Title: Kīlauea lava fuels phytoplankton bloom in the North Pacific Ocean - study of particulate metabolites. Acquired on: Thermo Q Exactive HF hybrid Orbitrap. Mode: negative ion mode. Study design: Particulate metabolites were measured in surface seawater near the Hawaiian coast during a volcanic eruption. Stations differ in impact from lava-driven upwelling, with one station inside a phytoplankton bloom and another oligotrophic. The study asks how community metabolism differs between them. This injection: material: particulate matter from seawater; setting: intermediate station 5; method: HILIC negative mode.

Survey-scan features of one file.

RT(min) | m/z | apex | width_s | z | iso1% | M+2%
5.95 | 194.9054 | 1.1e6 | 128 | - | - | -
5.98 | 60.9830 | 6.1e5 | 14 | - | - | -
5.98 | 61.0011 | 5.0e5 | 8 | - | - | -
6.01 | 116.9334 | 4.0e5 | 23 | - | - | -
6.12 | 106.0400 | 6.2e5 | 5 | - | - | -
6.15 | 61.9871 | 3.4e6 | 24 | - | - | -
6.31 | 89.0232 | 1.5e6 | 16 | - | - | -
6.35 | 94.9795 | 1.6e7 | 506 | - | - | -
6.35 | 60.9831 | 6.3e5 | 12 | - | - | -
6.35 | 106.0400 | 4.9e5 | 4 | - | - | -
6.37 | 79.9562 | 4.3e5 | 34 | - | - | -
6.42 | 61.9871 | 3.4e6 | 7 | - | - | -
6.48 | 60.9829 | 5.4e5 | 11 | - | - | -
6.59 | 61.9871 | 3.4e6 | 14 | - | - | -
6.59 | 116.9334 | 3.5e5 | 49 | - | - | -
6.60 | 116.9275 | 1.4e6 | 18 | - | - | -
6.62 | 60.9832 | 5.5e5 | 19 | - | - | -
6.68 | 106.0400 | 1.0e6 | 4 | - | - | -
6.73 | 61.9871 | 3.4e6 | 5 | - | - | -
6.85 | 60.9830 | 5.8e5 | 15 | - | - | -
6.88 | 96.9764 | 5.0e5 | 40 | - | - | -
6.91 | 61.9871 | 3.3e6 | 6 | - | - | -
6.97 | 154.9465 | 1.9e6 | 103 | - | - | -
6.99 | 89.0232 | 1.1e6 | 14 | - | - | -
7.00 | 61.9871 | 3.7e6 | 5 | - | - | -
7.02 | 116.9275 | 1.3e6 | 13 | - | - | -
7.03 | 106.0399 | 5.7e5 | 6 | - | - | -
7.03 | 96.9763 | 4.4e5 | 13 | - | - | -
7.05 | 173.9569 | 3.6e5 | 116 | - | - | -
7.08 | 154.9465 | 2.2e6 | 68 | - | - | -
7.09 | 60.9829 | 4.8e5 | 14 | - | - | -
7.20 | 232.9246 | 3.9e5 | 69 | - | - | -
7.22 | 61.9871 | 3.5e6 | 18 | - | - | -
7.22 | 172.9573 | 3.2e6 | 170 | - | - | -
7.23 | 116.9275 | 1.2e6 | 29 | - | - | -
7.32 | 60.9829 | 6.0e5 | 10 | - | - | -
7.34 | 124.9904 | 5.4e6 | 11 | 1 | 3 | 5
7.34 | 126.9971 | 4.4e6 | 11 | - | - | -
7.34 | 79.9562 | 3.7e5 | 16 | - | - | -
7.37 | 106.0400 | 4.8e5 | 5 | - | - | -
7.40 | 96.9590 | 4.5e5 | 171 | - | - | -
7.41 | 60.9918 | 4.3e8 | 573 | - | - | -
7.41 | 128.0343 | 3.6e6 | 10 | 1 | 5 | -
7.41 | 151.0617 | 3.9e5 | 18 | - | - | -
7.43 | 302.0007 | 3.7e5 | 10 | - | - | -
7.43 | 116.0706 | 3.7e5 | 16 | - | - | -
7.45 | 60.9813 | 4.7e5 | 6 | - | - | -
7.46 | 62.9961 | 4.9e6 | 571 | - | - | -
7.47 | 60.9830 | 6.6e5 | 19 | - | - | -
7.47 | 60.8694 | 4.5e5 | 5 | - | - | -
7.50 | 106.0399 | 1.7e6 | 4 | - | - | -
7.50 | 107.0352 | 5.7e5 | 6 | - | - | -
7.50 | 96.9764 | 5.4e5 | 59 | - | - | -
7.54 | 61.9871 | 3.5e6 | 22 | - | - | -
7.57 | 162.0414 | 8.7e5 | 13 | 1 | 9 | -
7.57 | 144.0293 | 5.0e5 | 11 | - | - | -
7.58 | 76.9688 | 3.1e6 | 304 | - | - | -
7.60 | 61.0006 | 6.8e5 | 25 | - | - | -
7.61 | 170.9962 | 8.4e5 | 106 | - | - | -
7.61 | 139.0156 | 7.1e5 | 12 | - | - | -
7.65 | 95.9790 | 8.2e5 | 279 | - | - | -
7.69 | 61.9952 | 6.6e6 | 569 | - | - | -
7.71 | 60.0079 | 1.7e6 | 132 | 1 | 10 | -
7.74 | 114.9352 | 6.3e5 | 57 | - | - | -
7.75 | 61.1146 | 4.3e5 | 28 | - | - | -
7.75 | 60.8694 | 4.2e5 | 10 | - | - | -
7.77 | 116.9275 | 1.3e6 | 35 | - | - | -
7.79 | 60.9825 | 6.6e5 | 7 | - | - | -
7.82 | 61.9871 | 3.4e6 | 8 | - | - | -
7.83 | 560.8763 | 3.5e5 | 101 | - | - | -
7.86 | 61.9960 | 6.3e5 | 554 | - | - | -
7.86 | 134.9596 | 3.6e5 | 40 | - | - | -
7.89 | 60.9830 | 6.0e5 | 20 | - | - | -
7.92 | 74.9926 | 1.6e6 | 52 | - | - | -
8.02 | 61.9871 | 3.6e6 | 8 | - | - | -
8.05 | 123.9010 | 3.7e5 | 67 | - | - | -
8.11 | 61.9871 | 3.3e6 | 11 | - | - | -
8.25 | 332.8597 | 4.0e5 | 42 | - | - | -
8.30 | 60.9832 | 6.2e5 | 14 | - | - | -
8.34 | 296.6883 | 1.2e6 | 4 | - | - | -
8.34 | 298.6861 | 9.7e5 | 4 | - | - | -
8.34 | 390.8217 | 9.4e5 | 52 | - | - | -
8.36 | 180.8264 | 1.1e6 | 16 | - | - | -
8.36 | 184.8224 | 1.0e6 | 17 | - | - | -
8.36 | 167.8509 | 5.5e5 | 57 | - | - | -
8.36 | 394.8177 | 3.6e5 | 51 | - | - | -
8.37 | 182.8244 | 1.9e6 | 17 | - | - | -
8.39 | 158.8443 | 5.7e5 | 46 | - | - | -
8.40 | 150.0413 | 1.9e6 | 12 | 1 | 6 | -
8.48 | 252.8843 | 2.0e6 | 48 | - | - | -
8.48 | 160.8422 | 1.2e6 | 46 | - | - | -
8.48 | 162.8402 | 5.9e5 | 45 | - | - | -
8.50 | 254.8822 | 1.9e6 | 61 | - | - | -
8.50 | 303.6815 | 1.1e6 | 57 | - | - | -
8.56 | 180.8415 | 1.4e6 | 48 | - | - | -
8.56 | 178.8435 | 1.3e6 | 50 | - | - | -
8.59 | 106.0399 | 1.2e6 | 5 | - | - | -
8.59 | 83.0239 | 4.3e5 | 6 | - | - | -
8.62 | 222.7646 | 1.8e6 | 31 | - | - | -
8.67 | 80.9156 | 1.2e8 | 38 | - | - | -
